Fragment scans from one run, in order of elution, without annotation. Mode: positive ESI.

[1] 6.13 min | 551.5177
{137.0738, 68};{262.8904, 81};{266.8491, 66};{280.1071, 61};{283.2750, 54};{296.2610, 78};{297.2571, 100};{299.3443, 53};{342.9740, 61};{371.8181, 58};{375.2501, 56};{382.3008, 68};{459.3676, 58};{477.3861, 64};{516.4469, 58};{548.4288, 54};{549.4395, 76};{551.5168, 98}

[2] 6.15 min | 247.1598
{124.0559, 4};{124.0856, 100};{125.0898, 11};{125.9874, 4};{127.0816, 8};{148.0596, 6};{149.0858, 3};{189.1032, 5};{206.1358, 15};{245.1252, 6}

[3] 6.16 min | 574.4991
{97.1012, 56};{147.9938, 49};{155.1149, 50};{239.0332, 39};{299.2509, 67};{319.2299, 76};{328.2467, 49};{391.3158, 37};{402.7403, 40};{409.2152, 37};{430.3949, 44};{514.2479, 46};{541.4582, 57};{557.4843, 56};{560.5058, 64};{572.3771, 49};{572.4289, 53};{574.4984, 100}

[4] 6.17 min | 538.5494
{254.2416, 3};{281.2926, 35};{282.2771, 100};{283.2822, 23};{299.3041, 55};{300.3083, 15};{473.4382, 2};{489.8099, 3};{490.8133, 3};{499.3714, 2};{520.5299, 3};{536.5693, 3}

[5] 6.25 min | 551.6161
{80.9490, 67};{121.0993, 54};{135.1184, 53};{141.0644, 46};{158.9601, 49};{173.1277, 50};{196.8670, 49};{200.9497, 53};{295.2823, 46};{298.3464, 100};{300.3141, 54};{374.3123, 46};{384.9240, 57};{504.7971, 59};{509.3330, 49};{548.4413, 49};{549.1623, 49};{549.4548, 53}

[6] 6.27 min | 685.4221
{254.8155, 73};{281.7824, 56};{306.0769, 56};{331.1009, 85};{342.7809, 67};{370.8640, 52};{400.8384, 54};{421.7398, 73};{460.6739, 52};{463.2029, 63};{480.8528, 73};{490.4458, 63};{500.2675, 73};{585.2860, 69};{623.4666, 65};{625.4131, 52};{649.4230, 100};{683.3700, 67}

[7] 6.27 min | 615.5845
{190.8987, 10};{204.9846, 11};{210.0188, 10};{217.1192, 10};{244.8193, 13};{342.7666, 13};{354.8918, 11};{368.8136, 10};{421.8870, 10};{428.9843, 10};{453.1110, 10};{453.3661, 12};{495.2233, 11};{498.2089, 10};{559.5182, 12};{575.3801, 13};{612.3836, 11};{615.5861, 100}

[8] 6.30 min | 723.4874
{193.1790, 9};{316.8532, 9};{327.9138, 10};{381.1900, 8};{403.9992, 12};{419.2079, 12};{489.1529, 9};{495.2477, 14};{547.0063, 10};{551.3233, 20};{582.4638, 9};{607.3831, 15};{663.4458, 16};{664.4447, 14};{665.4678, 9};{685.3768, 14};{685.4321, 100};{686.4453, 58}

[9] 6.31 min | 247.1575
{80.9464, 17};{98.9586, 4};{124.0864, 100};{125.0857, 5};{148.0853, 6};{149.0865, 6};{165.0911, 5};{165.1115, 6};{182.9742, 5};{206.1390, 7};{238.8739, 8}

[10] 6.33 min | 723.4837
{114.0644, 3};{282.1742, 3};{334.1200, 3};{342.7743, 5};{390.0880, 3};{436.7217, 3};{495.2678, 8};{551.3202, 6};{607.3986, 9};{608.3868, 5};{663.4499, 18};{664.4565, 11};{665.4518, 7};{685.3610, 6};{685.4338, 100};{686.4363, 34};{687.4373, 7};{721.4133, 3}

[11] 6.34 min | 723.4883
{383.1432, 2};{405.3643, 2};{495.2698, 3};{496.2603, 3};{551.3356, 6};{552.3387, 2};{553.3301, 2};{607.3074, 2};{607.3787, 7};{607.4194, 4};{608.3951, 3};{663.3807, 2};{663.4597, 19};{664.4598, 13};{685.4377, 100};{686.4411, 36};{687.4502, 3}

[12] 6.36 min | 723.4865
{495.2603, 5};{551.3289, 8};{607.3829, 4};{608.3884, 5};{663.4508, 13};{664.4640, 7};{685.4361, 100};{686.4400, 33};{687.4567, 5}

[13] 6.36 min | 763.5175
{101.0700, 100};{102.0729, 22};{188.9944, 10};{189.1097, 11};{222.8374, 9};{243.1656, 10};{243.9920, 10};{291.9035, 15};{317.9036, 11};{411.0220, 13};{478.9593, 10};{531.1744, 10};{591.5016, 12};{597.4489, 9};{705.3600, 9};{726.5547, 9};{759.4641, 10};{763.5131, 18}

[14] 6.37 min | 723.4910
{208.9044, 2};{383.1357, 3};{439.2011, 5};{495.2664, 5};{551.3228, 11};{607.3961, 11};{608.3862, 3};{663.4547, 22};{664.4569, 10};{665.4650, 5};{685.4354, 100};{686.4379, 28};{687.4429, 9}

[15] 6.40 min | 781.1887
{117.9567, 4};{124.0870, 12};{225.0625, 4};{355.0673, 4};{360.0208, 4};{371.1017, 9};{372.1086, 11};{375.0970, 4};{388.7417, 4};{419.7560, 6};{431.0882, 5};{432.0753, 4};{488.8474, 4};{663.4637, 7};{734.0077, 4};{777.9167, 4};{779.5040, 5};{781.1890, 100}

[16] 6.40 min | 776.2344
{82.9465, 18};{114.0675, 21};{149.0426, 49};{167.0506, 18};{223.0593, 44};{266.9926, 21};{281.0543, 20};{298.0762, 23};{341.0161, 29};{355.0708, 100};{356.0677, 27};{371.1008, 98};{372.1048, 29};{429.0847, 24};{430.0899, 20};{431.0846, 27};{445.1187, 26};{607.4310, 18}

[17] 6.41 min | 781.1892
{207.0295, 3};{224.0622, 3};{283.0473, 2};{355.0758, 6};{356.0679, 4};{357.0604, 5};{358.0706, 2};{359.0201, 3};{371.0957, 4};{372.1021, 8};{373.0941, 6};{429.0860, 4};{430.1097, 3};{431.0850, 5};{446.1292, 4};{447.1182, 8};{663.4675, 3};{781.1874, 100}

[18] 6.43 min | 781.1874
{281.0540, 3};{299.0582, 2};{342.0193, 3};{355.0677, 5};{356.0730, 7};{357.0641, 5};{359.0209, 4};{360.0246, 5};{361.0223, 2};{371.1001, 4};{372.1045, 7};{373.0902, 6};{445.1206, 3};{447.1218, 3};{504.1036, 2};{663.4517, 2};{769.5040, 2};{781.1869, 100}

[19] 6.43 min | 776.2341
{223.0562, 25};{224.0618, 18};{266.9959, 17};{281.0538, 33};{285.0099, 19};{297.0807, 25};{299.0614, 48};{355.0663, 100};{356.0655, 28};{357.0698, 21};{371.1006, 60};{372.1026, 51};{373.0961, 33};{445.1255, 48};{446.1183, 23};{447.1113, 24};{503.1119, 21};{504.1089, 29}

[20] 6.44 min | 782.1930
{119.9544, 5};{124.0856, 20};{283.8408, 7};{313.2536, 6};{341.0186, 5};{355.0682, 10};{356.0714, 7};{357.0603, 13};{371.0942, 10};{506.1113, 6};{508.9553, 6};{551.3278, 7};{607.3887, 11};{659.0825, 6};{663.4545, 7};{664.4594, 7};{780.1772, 5};{782.1877, 100}

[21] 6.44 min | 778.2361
{224.0577, 31};{229.0723, 43};{266.8437, 31};{266.9951, 52};{282.7837, 31};{297.0833, 34};{299.0697, 48};{355.0587, 100};{359.0337, 47};{361.0251, 36};{371.1007, 41};{372.0973, 53};{373.1028, 46};{374.1097, 40};{411.9618, 33};{415.0082, 35};{429.0869, 35};{519.1482, 34}

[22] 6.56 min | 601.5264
{90.9747, 8};{162.9007, 13};{247.0124, 12};{254.8294, 10};{256.8274, 9};{310.9218, 10};{323.0876, 12};{353.7563, 9};{372.1740, 13};{377.7665, 8};{402.1316, 11};{431.9553, 9};{476.7971, 9};{476.9594, 10};{492.3663, 11};{530.3559, 9};{540.2225, 9};{601.5299, 100}

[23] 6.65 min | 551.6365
{80.9469, 15};{82.9424, 11};{159.0974, 14};{216.0671, 12};{254.0546, 17};{271.1155, 15};{298.3434, 21};{314.8347, 10};{364.7538, 12};{371.2351, 12};{398.8943, 10};{435.1909, 12};{453.4299, 14};{519.1004, 14};{528.9819, 12};{529.1093, 11};{548.4647, 14};{551.6307, 100}

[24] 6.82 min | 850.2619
{223.0621, 17};{239.0912, 20};{266.9986, 22};{267.9992, 14};{299.0620, 29};{341.9457, 17};{355.0696, 67};{357.0595, 23};{359.0203, 20};{371.1028, 100};{372.1029, 49};{389.1110, 26};{429.0902, 22};{430.0892, 20};{445.1113, 17};{446.1094, 16};{447.1191, 18};{685.9918, 15}

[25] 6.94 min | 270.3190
{80.9476, 65};{83.0206, 100};{90.9733, 70};{138.8844, 70};{157.9729, 63};{186.2205, 74};{191.0044, 74};{196.9790, 52};{227.1060, 57};{254.2390, 41}

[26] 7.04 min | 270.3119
{129.9348, 7};{159.9718, 5};{186.2119, 8};{230.1381, 6};{254.1349, 6};{265.9882, 12};{270.3158, 100}

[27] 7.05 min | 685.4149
{256.8269, 55};{265.9988, 74};{293.8962, 66};{315.9972, 53};{334.0394, 66};{339.0555, 55};{342.7894, 58};{343.2133, 100};{346.8474, 66};{385.9486, 51};{404.9635, 53};{426.9511, 66};{433.7662, 70};{485.1784, 96};{513.7106, 53};{530.4215, 62};{550.6814, 58};{550.9601, 60}

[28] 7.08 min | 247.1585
{80.9476, 6};{107.0590, 6};{124.0859, 100};{125.0887, 18};{133.0209, 6};{148.0834, 5};{165.1131, 11};{184.9783, 4};{206.1430, 8};{218.0792, 3};{218.1538, 6};{222.9871, 5};{235.9003, 5}

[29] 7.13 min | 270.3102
{80.9470, 66};{125.0808, 64};{184.9655, 48};{186.2164, 100};{191.0682, 77};{200.8536, 59};{230.1423, 43};{233.0754, 52};{254.2466, 61}

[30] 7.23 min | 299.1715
{87.9548, 38};{90.9755, 44};{111.1138, 60};{175.0336, 30};{186.2192, 42};{253.1787, 100};{282.2800, 44};{297.3026, 26}

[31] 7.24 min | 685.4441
{80.9466, 14};{156.9897, 6};{158.9582, 8};{161.1309, 8};{189.1580, 8};{196.8622, 7};{226.9558, 6};{239.8761, 7};{254.8067, 7};{355.0577, 9};{362.9234, 8};{430.9492, 7};{454.3236, 8};{473.7609, 6};{569.3860, 12};{622.0005, 6};{682.5630, 6};{685.4374, 100}

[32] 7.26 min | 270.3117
{82.9436, 6};{132.9809, 8};{147.0944, 10};{191.9970, 11};{198.1181, 5};{254.2449, 6};{270.3139, 100}

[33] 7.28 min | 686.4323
{136.0461, 30};{188.9843, 26};{203.1268, 23};{206.8948, 32};{216.9198, 48};{218.9194, 23};{222.8830, 22};{319.9800, 23};{374.9283, 23};{383.7818, 30};{384.7390, 25};{398.8383, 28};{425.0746, 25};{446.0353, 23};{574.6757, 22};{629.5541, 25};{684.8712, 33};{686.4418, 100}

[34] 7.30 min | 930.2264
{80.9489, 19};{203.0565, 16};{286.8913, 15};{360.0122, 15};{362.9238, 16};{370.9225, 15};{371.0971, 15};{373.0777, 16};{429.0926, 15};{453.7099, 16};{463.7690, 20};{489.7521, 17};{524.8214, 18};{532.7105, 18};{541.2042, 19};{573.6344, 16};{769.9842, 24};{930.2311, 100}

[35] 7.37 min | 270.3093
{97.0964, 37};{100.0762, 33};{136.9176, 28};{186.2192, 100};{203.0293, 34}

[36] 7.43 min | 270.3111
{82.9436, 16};{116.9489, 7};{139.9933, 10};{186.2272, 7};{230.1441, 7};{242.0860, 7};{254.1399, 10};{255.1754, 5};{270.3144, 100}

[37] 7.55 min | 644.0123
{86.0985, 11};{201.8899, 12};{248.8176, 11};{270.8688, 11};{304.8424, 10};{447.7433, 12};{476.3622, 15};{478.0436, 8};{504.7703, 11};{521.6856, 8};{548.5793, 10};{550.1282, 12};{560.6946, 9};{586.8085, 11};{607.8863, 14};{631.8217, 12};{631.9081, 9};{644.0184, 100}

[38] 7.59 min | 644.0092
{90.9698, 6};{170.0438, 5};{172.8580, 10};{205.0339, 5};{323.1849, 9};{324.9004, 7};{396.7443, 5};{397.8773, 11};{415.2278, 6};{437.7906, 4};{519.8662, 7};{523.8173, 7};{551.1507, 6};{570.6968, 12};{576.1707, 9};{580.7620, 9};{588.6077, 7};{644.0145, 100}

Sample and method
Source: Homo sapiens
Mass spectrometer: maXis
Study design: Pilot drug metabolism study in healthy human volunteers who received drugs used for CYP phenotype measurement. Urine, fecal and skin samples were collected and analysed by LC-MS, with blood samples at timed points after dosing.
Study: DrugMetabolism
Keywords: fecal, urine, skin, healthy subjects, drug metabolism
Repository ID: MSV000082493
